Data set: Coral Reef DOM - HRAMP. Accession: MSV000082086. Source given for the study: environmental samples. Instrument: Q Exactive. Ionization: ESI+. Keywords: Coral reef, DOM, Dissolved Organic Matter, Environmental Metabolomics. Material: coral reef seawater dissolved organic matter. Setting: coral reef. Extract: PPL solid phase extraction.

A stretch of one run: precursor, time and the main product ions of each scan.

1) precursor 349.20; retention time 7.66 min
n,mz,INTENSITY
1,349.1990,100
2,331.1898,18
3,331.1519,12
4,313.1788,12
5,303.1583,9
6,285.1844,13
7,285.1000,11
8,243.0997,10
9,145.1011,9
10,119.0856,9
11,109.1013,8
12,107.0854,9
13,101.0601,11
14,87.0441,9

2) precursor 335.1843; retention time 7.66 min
n,mz,INTENSITY
1,335.1827,100
2,317.2106,34
3,317.1739,31
4,299.2000,27
5,299.1638,20
6,289.1799,17
7,271.1689,23
8,257.1540,17
9,173.1327,19
10,145.1011,18
11,133.1013,18
12,119.0854,19
13,107.0855,19
14,95.0855,17

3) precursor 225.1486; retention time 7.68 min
n,mz,INTENSITY
1,207.1381,30
2,193.1223,98
3,175.1117,37
4,163.1117,27
5,157.1011,27
6,149.0961,28
7,147.1168,29
8,121.1011,27
9,119.0855,27
10,95.0491,48
11,83.0857,55
12,83.0492,24
13,81.0701,25
14,81.0337,100

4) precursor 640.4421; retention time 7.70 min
n,mz,INTENSITY
1,640.4431,100
2,622.4312,37
3,604.4203,14
4,596.4532,9
5,578.4424,25
6,560.4313,26
7,460.2994,4
8,386.2546,48
9,368.2435,28
10,350.2322,7
11,174.1126,9
12,114.0915,37
13,98.0963,5
14,96.0808,13

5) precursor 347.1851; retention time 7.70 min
n,mz,INTENSITY
1,347.1836,100
2,329.1747,21
3,311.1629,8
4,301.1793,15
5,287.1633,7
6,283.1688,14
7,269.1535,10
8,231.1749,8
9,201.1275,7
10,171.1172,7
11,133.1013,7
12,119.0856,9
13,107.0858,9
14,95.0857,8

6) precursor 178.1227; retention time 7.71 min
n,mz,INTENSITY
1,178.1227,100
2,119.0492,39
3,91.0543,11

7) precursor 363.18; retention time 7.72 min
n,mz,INTENSITY
1,363.1770,100
2,345.2066,13
3,345.1686,31
4,331.1529,15
5,327.1593,12
6,317.1741,14
7,299.1642,20
8,281.1531,11
9,171.1170,12
10,149.0237,11
11,145.1010,12
12,133.1011,13
13,107.0855,11
14,95.0855,10

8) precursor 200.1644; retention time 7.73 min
n,mz,INTENSITY
1,183.1381,24
2,165.1275,47
3,147.1169,62
4,137.1326,10
5,128.9508,15
6,123.1168,17
7,121.1012,12
8,119.0856,15
9,105.0699,15
10,99.0805,9
11,95.0856,100
12,91.0543,10
13,85.0649,53
14,81.0701,99

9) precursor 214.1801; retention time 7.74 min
n,mz,INTENSITY
1,214.1803,100
2,197.1537,15
3,182.1544,21
4,165.1276,15
5,147.1169,25
6,123.1169,11
7,121.1014,11
8,119.0856,15
9,105.0700,12
10,95.0854,16
11,93.0699,7
12,91.0545,12
13,81.0701,44
14,79.0545,7

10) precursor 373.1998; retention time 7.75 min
n,mz,INTENSITY
1,373.1995,100
2,355.1906,12
3,355.1526,4
4,327.1947,11
5,309.1851,6
6,211.1493,3
7,175.1115,3
8,171.1168,6
9,159.1172,7
10,145.1011,6
11,121.0642,4
12,109.0648,14
13,95.0857,4
14,93.0701,6

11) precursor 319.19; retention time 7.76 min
n,mz,INTENSITY
1,319.1889,100
2,301.1789,43
3,283.1689,18
4,273.1842,27
5,245.1537,19
6,185.1324,26
7,173.1324,20
8,171.1168,25
9,159.1167,24
10,145.1010,18
11,133.1013,19
12,121.1017,27
13,119.0854,22
14,107.0853,18

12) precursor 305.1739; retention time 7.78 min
n,mz,INTENSITY
1,305.1719,100
2,287.2003,8
3,287.1633,15
4,269.1531,8
5,259.1688,10
6,241.1591,6
7,185.1324,8
8,159.1170,7
9,133.1012,7
10,121.1011,6
11,119.0855,6
12,109.1012,6
13,107.0855,6
14,85.0650,11

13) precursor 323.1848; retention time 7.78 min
n,mz,INTENSITY
1,323.1836,100
2,305.1739,32
3,287.1638,28
4,259.1692,18
5,245.1534,11
6,231.1382,12
7,159.1168,13
8,145.1010,13
9,133.1014,11
10,121.1011,12
11,119.0854,10
12,109.1012,12
13,107.0854,13
14,95.0854,11

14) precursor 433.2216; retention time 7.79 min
n,mz,INTENSITY
1,415.2111,100
2,387.2163,39
3,231.1378,39
4,171.1168,37
5,159.1166,94
6,157.1016,46
7,149.0962,50
8,145.1015,82
9,121.1015,43
10,109.1011,91
11,107.0855,49
12,95.0854,43
13,93.0698,35
14,81.0700,38

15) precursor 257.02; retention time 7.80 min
n,mz,INTENSITY
1,230.0135,33
2,172.9556,100
3,86.0602,79

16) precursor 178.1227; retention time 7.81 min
n,mz,INTENSITY
1,178.1227,100
2,119.0492,41
3,91.0543,12

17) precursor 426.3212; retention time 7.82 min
n,mz,INTENSITY
1,426.3213,100
2,408.3102,10
3,366.3017,8
4,348.2905,7
5,170.1174,5
6,137.0961,13
7,121.1013,5
8,119.0856,4
9,109.1012,9
10,107.0857,7
11,95.0856,8
12,93.0701,5
13,88.0394,7
14,81.0700,5

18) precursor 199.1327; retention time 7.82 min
n,mz,INTENSITY
1,181.1224,29
2,167.1068,25
3,158.0031,9
4,149.0963,89
5,139.1118,11
6,131.0855,10
7,125.0024,14
8,121.1012,100
9,109.0649,29
10,107.0856,93
11,106.9919,9
12,105.0700,21
13,93.0700,14
14,81.0701,9

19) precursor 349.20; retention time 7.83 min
n,mz,INTENSITY
1,349.1993,100
2,331.1898,20
3,331.1521,12
4,303.1948,11
5,285.1842,18
6,285.1478,10
7,257.1529,12
8,187.1114,9
9,157.1013,10
10,133.1013,10
11,119.0854,13
12,107.0853,12
13,105.0701,10
14,95.0857,10

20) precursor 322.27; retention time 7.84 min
n,mz,INTENSITY
1,322.2739,100
2,290.2475,15
3,198.1489,5
4,138.1277,22

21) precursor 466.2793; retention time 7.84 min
n,mz,INTENSITY
1,466.2811,72
2,448.2697,100
3,234.1480,12
4,222.1494,5
5,142.0865,6
6,124.0758,7
7,102.0550,15
8,84.0445,8

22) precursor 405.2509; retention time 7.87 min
n,mz,INTENSITY
1,387.2145,4
2,214.1204,100

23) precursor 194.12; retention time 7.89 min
n,mz,INTENSITY
1,194.1177,100
2,135.0441,50
3,121.0550,36
4,120.0526,34
5,119.0493,7
6,107.0493,3

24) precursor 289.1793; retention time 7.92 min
n,mz,INTENSITY
1,289.1798,30
2,271.1691,9
3,233.1166,9
4,187.1481,30
5,185.1327,10
6,175.0754,8
7,151.0755,100
8,145.1013,22
9,133.1012,14
10,119.0858,7
11,109.1012,21
12,109.0649,51
13,95.0492,16
14,90.9766,17

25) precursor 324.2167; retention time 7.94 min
n,mz,INTENSITY
1,289.1787,19
2,233.1166,6
3,203.1429,4
4,155.1064,5
5,151.0755,100
6,109.1012,85
7,109.0648,39

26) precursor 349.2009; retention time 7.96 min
n,mz,INTENSITY
1,349.1992,100
2,331.1900,24
3,331.1522,11
4,313.1789,10
5,303.1940,9
6,285.1838,10
7,271.1689,10
8,159.1171,12
9,145.1011,9
10,133.1011,11
11,119.0855,11
12,107.0854,11
13,95.0856,9
14,93.0700,10

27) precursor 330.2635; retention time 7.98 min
n,mz,INTENSITY
1,253.1797,33
2,235.1694,100
3,217.1590,78
4,199.1481,61
5,187.1483,21
6,177.1277,17
7,173.1326,58
8,161.0961,18
9,159.1170,83
10,157.1014,27
11,147.1168,18
12,143.0855,17
13,133.1012,16
14,119.0857,18

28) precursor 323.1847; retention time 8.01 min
n,mz,INTENSITY
1,323.1832,100
2,305.1742,32
3,287.1639,20
4,277.1792,14
5,259.1687,18
6,245.1534,15
7,185.1328,15
8,175.1123,13
9,173.1331,13
10,147.1170,15
11,145.1015,14
12,133.1012,16
13,107.0856,20
14,95.0857,19

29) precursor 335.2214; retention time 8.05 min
n,mz,INTENSITY
1,335.2211,82
2,317.2113,100
3,317.1743,22
4,305.2101,33
5,299.1993,50
6,243.1382,22
7,219.1381,33
8,205.1228,32
9,173.1328,27
10,159.1169,23
11,133.1012,20
12,119.0855,21
13,109.1011,19
14,95.0857,32

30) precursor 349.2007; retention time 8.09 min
n,mz,INTENSITY
1,349.1992,100
2,331.1908,26
3,331.1529,10
4,313.1790,11
5,285.1851,23
6,241.1952,9
7,239.1804,20
8,171.1172,11
9,159.1171,12
10,151.0756,12
11,133.1014,12
12,121.1014,9
13,119.0856,11
14,107.0859,13

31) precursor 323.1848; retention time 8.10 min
n,mz,INTENSITY
1,323.1838,100
2,305.1747,76
3,287.1638,31
4,259.1687,26
5,245.1535,20
6,161.1326,18
7,159.1170,19
8,145.1011,19
9,121.1011,18
10,119.0852,18
11,109.1014,19
12,107.0856,20
13,95.0857,20
14,81.0701,17

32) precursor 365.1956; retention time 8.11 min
n,mz,INTENSITY
1,365.1940,55
2,347.1856,100
3,329.1747,27
4,319.1884,25
5,301.1793,54
6,291.1953,30
7,283.1697,21
8,273.1853,41
9,255.1752,21
10,217.1225,21
11,161.1330,21
12,147.1168,29
13,139.0751,22
14,81.0701,25

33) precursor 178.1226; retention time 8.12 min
n,mz,INTENSITY
1,178.1227,100
2,119.0492,44
3,91.0543,12

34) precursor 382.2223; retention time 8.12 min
n,mz,INTENSITY
1,365.1964,55
2,347.1857,100
3,329.1732,6
4,319.1895,18
5,301.1793,27
6,291.1950,17
7,283.1676,10
8,273.1850,23
9,217.1231,8
10,195.1383,7
11,161.1330,6
12,147.1169,9
13,139.0755,6
14,125.0599,8

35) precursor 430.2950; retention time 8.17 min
n,mz,INTENSITY
1,430.2967,100
2,126.0910,10
3,124.0758,10
4,121.1010,9
5,119.0859,10
6,112.0758,81
7,109.1013,10
8,109.0649,16
9,107.0856,9
10,96.0809,75
11,95.0492,16
12,93.0700,11
13,93.0104,15
14,81.0339,8

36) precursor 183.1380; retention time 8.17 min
n,mz,INTENSITY
1,183.1380,5
2,151.1119,21
3,133.1012,55
4,125.0962,75
5,123.1169,7
6,107.0856,5
7,105.0700,7
8,93.0700,100
9,91.0543,6
10,81.0701,5

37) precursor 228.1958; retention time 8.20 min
n,mz,INTENSITY
1,228.1973,14
2,211.1693,12
3,193.1588,32
4,175.1483,80
5,151.1484,12
6,147.1168,14
7,133.1013,22
8,119.0856,19
9,109.1013,67
10,97.1013,25
11,95.0856,100
12,93.0698,13
13,83.0857,36
14,81.0701,42

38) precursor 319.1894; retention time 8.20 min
n,mz,INTENSITY
1,319.1882,100
2,301.1790,25
3,283.1684,12
4,273.1847,14
5,255.1745,11
6,171.1168,13
7,159.1171,11
8,152.0445,10
9,133.1013,11
10,121.1011,11
11,119.0855,11
12,107.0855,13
13,95.0855,13
14,93.0698,11

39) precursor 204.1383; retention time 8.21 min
n,mz,INTENSITY
1,204.1382,27
2,172.1122,100
3,157.0889,9
4,144.0808,4
5,130.0652,12
6,122.0601,14

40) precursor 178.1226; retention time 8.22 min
n,mz,INTENSITY
1,178.1227,100
2,119.0492,43
3,91.0543,12

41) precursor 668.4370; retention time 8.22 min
n,mz,INTENSITY
1,668.4385,100
2,650.4276,14
3,632.4173,6
4,298.2005,10
5,280.1909,6
6,175.1485,6
7,167.1070,6
8,155.1066,4
9,121.1013,10
10,119.0856,5
11,111.0805,5
12,109.1014,5
13,107.0858,5
14,88.0394,23

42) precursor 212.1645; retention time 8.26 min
n,mz,INTENSITY
1,212.1646,60
2,195.1379,21
3,180.1384,100
4,124.0758,25
5,110.0600,12
6,88.9527,8

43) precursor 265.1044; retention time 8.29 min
n,mz,INTENSITY
1,265.1045,100
2,242.1068,5
3,237.1011,26
4,219.0907,59
5,201.0797,5
6,159.1168,3

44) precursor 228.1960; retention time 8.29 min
n,mz,INTENSITY
1,228.1959,15
2,193.1587,35
3,175.1483,79
4,151.1483,12
5,147.1170,13
6,133.1011,23
7,119.0856,19
8,111.0805,11
9,109.1013,69
10,97.1012,31
11,95.0856,100
12,93.0700,12
13,83.0857,41
14,81.0701,41

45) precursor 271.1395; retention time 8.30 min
n,mz,INTENSITY
1,248.1237,100
2,230.1132,13
3,225.1080,6
4,97.1013,16

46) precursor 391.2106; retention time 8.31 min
n,mz,INTENSITY
1,391.2088,67
2,373.2009,14
3,327.1951,5
4,167.0341,13
5,149.0235,100
6,121.1013,5
7,95.0856,5
8,81.0700,5

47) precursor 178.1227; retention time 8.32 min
n,mz,INTENSITY
1,178.1227,100
2,119.0493,43
3,91.0544,13

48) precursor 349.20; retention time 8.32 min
n,mz,INTENSITY
1,349.1981,100
2,331.1903,35
3,331.1519,12
4,313.1792,13
5,285.1845,14
6,185.0966,12
7,175.1117,10
8,159.0809,10
9,145.1012,11
10,121.1017,11
11,119.0858,12
12,107.0855,11
13,95.0857,11
14,81.0702,14

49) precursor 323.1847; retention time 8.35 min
n,mz,INTENSITY
1,323.1832,100
2,305.2092,11
3,305.1743,27
4,287.1998,9
5,287.1637,13
6,277.1760,8
7,263.1638,9
8,261.1848,23
9,259.1698,16
10,245.1542,14
11,159.1172,19
12,133.1014,10
13,121.1012,10
14,107.0856,10

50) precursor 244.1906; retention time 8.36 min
n,mz,INTENSITY
1,212.1647,100
2,194.1539,5
3,184.1698,5
4,167.1432,14
5,166.1592,20
6,159.1170,4
7,149.1326,27
8,121.1013,4
9,111.0805,4
10,107.0856,5
11,93.0699,7
12,83.0857,8
13,81.0701,6

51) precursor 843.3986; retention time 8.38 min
n,mz,INTENSITY
1,843.3994,100
2,711.3610,9
3,585.6213,2
4,463.1414,25
5,403.2487,3
6,331.0992,19
7,317.0854,4
8,185.0430,4
9,169.0477,2
10,114.1036,2
11,78.0782,2

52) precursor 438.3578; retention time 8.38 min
n,mz,INTENSITY
1,438.3566,15
2,420.3474,100
3,402.3376,43
4,384.3268,12
5,366.3148,4
6,93.0698,4

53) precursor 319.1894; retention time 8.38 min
n,mz,INTENSITY
1,319.1881,100
2,301.1796,26
3,283.1680,11
4,273.1845,12
5,263.1543,11
6,255.1746,10
7,185.1327,12
8,173.1325,11
9,171.1173,10
10,145.1013,13
11,133.1012,9
12,119.0854,11
13,107.0856,14
14,95.0854,16

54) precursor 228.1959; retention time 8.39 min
n,mz,INTENSITY
1,228.1957,33
2,193.1587,40
3,175.1483,88
4,163.9404,16
5,147.1167,20
6,137.0962,16
7,133.1012,24
8,119.0857,17
9,109.1013,71
10,97.1013,32
11,95.0857,100
12,93.0700,17
13,83.0857,50
14,81.0701,56

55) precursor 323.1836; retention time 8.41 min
n,mz,INTENSITY
1,323.1827,100
2,305.2079,3
3,305.1739,11
4,287.1995,4
5,287.1645,4
6,259.1690,7
7,173.1332,4
8,159.1171,7
9,133.1011,9
10,131.0856,4
11,121.1013,8
12,109.1011,3
13,107.0854,7
14,81.0701,3

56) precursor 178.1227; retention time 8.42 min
n,mz,INTENSITY
1,178.1227,100
2,119.0492,41
3,91.0543,13

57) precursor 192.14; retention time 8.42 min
n,mz,INTENSITY
1,192.1383,96
2,133.0650,7
3,128.0194,14
4,119.0492,100
5,100.0756,7

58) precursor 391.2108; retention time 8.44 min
n,mz,INTENSITY
1,391.2091,49
2,167.0337,7
3,149.0235,100
4,107.0854,6

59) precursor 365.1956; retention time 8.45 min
n,mz,INTENSITY
1,365.1926,100
2,347.1850,26
3,329.1760,11
4,319.1904,11
5,301.1801,24
6,283.1686,11
7,259.1685,11
8,159.1168,12
9,119.0856,21
10,107.0854,25
11,105.0701,11
12,95.0856,11
13,95.0492,10
14,81.0700,12

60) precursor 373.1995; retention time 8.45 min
n,mz,INTENSITY
1,373.1990,100
2,355.1891,4
3,332.1869,3
4,320.1986,2
5,228.1603,2
6,173.0957,2
7,169.1011,2
8,159.1172,3
9,157.1024,3
10,133.1008,3
11,119.0857,2
12,109.1013,3
13,109.0650,2
14,95.0857,3
